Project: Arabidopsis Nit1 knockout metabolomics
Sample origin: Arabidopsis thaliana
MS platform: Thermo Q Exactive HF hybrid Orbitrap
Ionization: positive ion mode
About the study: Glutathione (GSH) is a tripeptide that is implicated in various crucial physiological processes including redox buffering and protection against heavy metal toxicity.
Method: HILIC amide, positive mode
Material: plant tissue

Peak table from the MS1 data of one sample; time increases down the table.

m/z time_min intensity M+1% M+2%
431.002 6.67 4.7e6 15 36
332.134 6.67 4.0e6 15 -
141.001 6.67 1.7e6 - -
212.128 6.68 6.1e6 - -
130.050 6.68 4.5e6 - -
74.097 6.68 3.8e6 - -
230.152 6.68 3.2e6 - -
412.218 6.68 2.2e6 17 -
84.045 6.68 1.3e6 - -
279.968 6.68 1.2e6 - -
232.064 6.68 1.1e6 - -
588.266 6.68 1.0e6 35 -
118.086 6.69 3.2e6 6 -
183.149 6.69 1.9e6 - -
260.191 6.69 1.6e6 - -
191.143 6.69 1.3e6 - -
328.197 6.69 1.2e6 - -
100.112 6.69 1.1e6 - -
254.117 6.69 1.0e6 - -
339.119 6.69 4.6e6 - -
384.177 6.69 3.4e6 - -
355.187 6.69 1.5e6 23 -
87.092 6.69 1.1e6 - -
234.020 6.70 4.3e6 8 9
95.060 6.70 3.8e6 - -
338.138 6.70 2.1e6 - -
267.111 6.70 1.7e6 - -
377.075 6.70 1.5e6 - -
321.095 6.70 1.3e6 - -
433.147 6.70 1.1e6 12 -
144.079 6.71 1.8e6 - -
386.181 6.71 1.8e6 25 -
292.133 6.71 1.7e6 - -
160.076 6.71 1.6e6 - -
100.076 6.72 6.3e6 - -
343.043 6.72 2.4e6 19 -
328.187 6.72 1.1e6 - -
129.139 6.72 1.9e6 - -
385.107 6.72 1.6e6 20 -
146.165 6.73 8.8e6 7 -
181.038 6.73 7.8e6 - -
112.896 6.73 2.1e6 - -
169.074 6.74 4.4e6 6 5
132.121 6.74 3.3e6 2 -
205.097 6.75 8.2e6 11 -
188.071 6.75 3.2e6 11 -
603.204 6.75 2.5e6 26 8
396.151 6.75 1.3e6 13 -
281.009 6.75 1.2e6 - -
243.053 6.75 9.7e5 20 -
241.998 6.76 7.2e6 10 13
506.206 6.76 1.1e6 26 -
103.054 6.76 1.0e6 - -
325.960 6.76 1.0e6 9 -
380.218 6.77 1.7e6 22 -
146.165 6.78 7.3e6 - -
560.234 6.78 1.3e6 32 -
76.076 6.78 1.3e6 - -
273.049 6.78 1.2e6 8 -
581.164 6.79 1.7e6 25 11
299.116 6.81 2.8e6 12 -
137.063 6.81 2.6e6 7 5
123.928 6.81 1.2e6 - -
163.090 6.84 3.5e6 7 4
240.082 6.84 1.5e6 - -
443.095 6.84 1.1e6 18 -
144.102 6.88 2.6e6 9 -
208.014 6.88 5.6e6 7 16
182.058 6.88 3.9e6 9 8
100.076 6.88 3.3e6 - -
88.076 6.88 2.8e6 - -
86.097 6.88 2.7e6 7 -
291.975 6.88 1.4e6 - -
556.015 6.89 7.1e6 17 28
518.059 6.89 2.9e6 18 28
242.061 6.89 2.6e6 8 7
400.146 6.89 2.3e6 17 8
238.093 6.89 1.7e6 6 9
438.102 6.89 1.6e6 17 11
639.976 6.89 1.1e6 26 36
307.079 6.92 7.0e6 11 7
229.066 6.94 2.1e6 - -
201.089 6.94 1.0e6 - -
234.126 6.95 1.5e6 14 6
88.076 6.96 1.9e6 - -
196.181 6.97 3.2e6 11 -
626.693 6.98 4.8e6 9 62
294.843 6.98 4.3e6 2 -
710.655 6.98 3.4e6 18 65
794.616 6.98 1.9e6 32 80
210.882 6.98 1.8e6 - -
462.766 6.98 1.8e6 - -
546.728 6.98 1.6e6 - -
126.921 6.98 1.5e6 - -
72.710 6.98 1.3e6 - -
378.805 6.98 1.1e6 - -
72.711 6.98 1.0e6 - -
118.086 6.99 1.5e6 - -
878.577 6.99 1.3e6 39 86
79.990 7.00 1.9e6 - -
184.020 7.00 1.6e6 - -
188.051 7.02 4.8e6 5 8
245.098 7.02 1.2e6 - -
282.178 7.02 4.6e6 8 -
291.234 7.02 2.2e6 - -
273.121 7.02 2.2e6 - -
130.086 7.02 1.8e6 - -
164.093 7.02 1.1e6 - -
266.223 7.02 1.1e6 - -
88.076 7.03 5.3e6 - -
126.137 7.03 2.2e6 - -
119.083 7.03 1.2e6 - -
128.140 7.03 1.1e6 - -
86.096 7.04 4.3e6 - -
222.197 7.04 2.2e6 16 -
74.097 7.05 3.8e6 - -
208.014 7.06 6.8e6 5 14
291.975 7.06 1.0e6 - -
441.179 7.07 1.5e6 24 -
146.165 7.09 5.1e6 8 -
353.064 7.09 1.0e6 11 -
74.097 7.09 3.7e6 - -
62.060 7.10 3.3e6 - -
188.111 7.10 1.6e6 13 -
354.119 7.11 7.9e6 16 3
146.064 7.11 6.0e6 - -
332.134 7.11 3.9e6 15 3
392.075 7.11 3.0e6 16 7
207.065 7.11 1.7e6 11 -
290.064 7.11 1.5e6 9 8
194.118 7.11 1.3e6 13 -
440.177 7.12 2.3e6 - -
461.106 7.12 1.4e6 19 8
118.065 7.16 1.4e6 - -
208.181 7.16 7.1e6 12 -
129.122 7.16 6.6e6 6 -
307.079 7.16 1.0e6 - -
88.076 7.17 7.3e6 5 -
342.141 7.17 4.1e6 15 -
380.097 7.17 2.8e6 14 -
326.145 7.17 2.5e6 16 -
396.177 7.17 2.0e6 19 -
374.145 7.17 2.0e6 19 -
180.088 7.17 1.8e6 7 -
347.074 7.17 1.1e6 - -
252.207 7.18 7.1e6 15 -
323.056 7.20 3.5e6 13 8
146.060 7.20 3.4e6 11 -
325.140 7.20 2.2e6 - -
793.330 7.20 1.8e6 44 10
146.081 7.21 1.3e6 - -
100.076 7.22 5.9e6 - -
576.229 7.22 2.5e6 28 -
386.131 7.23 5.1e6 16 8
224.078 7.23 4.4e6 8 9
256.202 7.23 2.7e6 13 -
335.074 7.23 2.4e6 13 9
541.999 7.23 2.1e6 21 22
303.193 7.23 1.5e6 17 -
504.043 7.23 1.4e6 16 17
483.114 7.23 1.4e6 18 13
228.046 7.23 1.2e6 8 4
74.097 7.24 3.4e6 - -
282.120 7.26 7.4e6 11 -
138.055 7.26 5.1e6 - -
215.050 7.26 3.5e6 9 -
217.118 7.26 2.6e6 12 -
320.076 7.26 1.3e6 - -
72.081 7.27 1.7e6 - -
146.081 7.27 1.7e6 - -
74.097 7.27 4.0e6 5 -
522.201 7.28 7.7e6 23 5
176.011 7.28 6.6e6 7 6
88.076 7.28 6.4e6 - -
146.165 7.28 4.1e6 - -
70.065 7.28 3.7e6 11 -
225.970 7.29 1.7e6 - -
104.053 7.29 1.3e6 - -
70.065 7.29 6.6e6 6 -
118.069 7.29 5.7e6 6 -
100.076 7.29 5.5e6 - -
439.219 7.29 4.6e6 21 -
137.079 7.29 4.4e6 - -
271.151 7.29 3.7e6 12 17
158.061 7.29 3.6e6 - -
133.032 7.29 3.1e6 - -
73.084 7.29 1.1e6 - -
255.098 7.30 7.1e6 10 -
305.121 7.30 2.9e6 13 -
123.055 7.30 2.3e6 - -
279.111 7.30 1.9e6 - -
250.147 7.32 7.6e6 12 5
288.104 7.33 6.0e6 10 -
422.166 7.33 5.4e6 16 -
443.095 7.33 3.3e6 25 -
225.076 7.33 3.0e6 12 -
207.065 7.33 1.8e6 - -
432.187 7.33 1.7e6 16 -
463.041 7.33 1.5e6 - -
267.111 7.33 1.4e6 - -
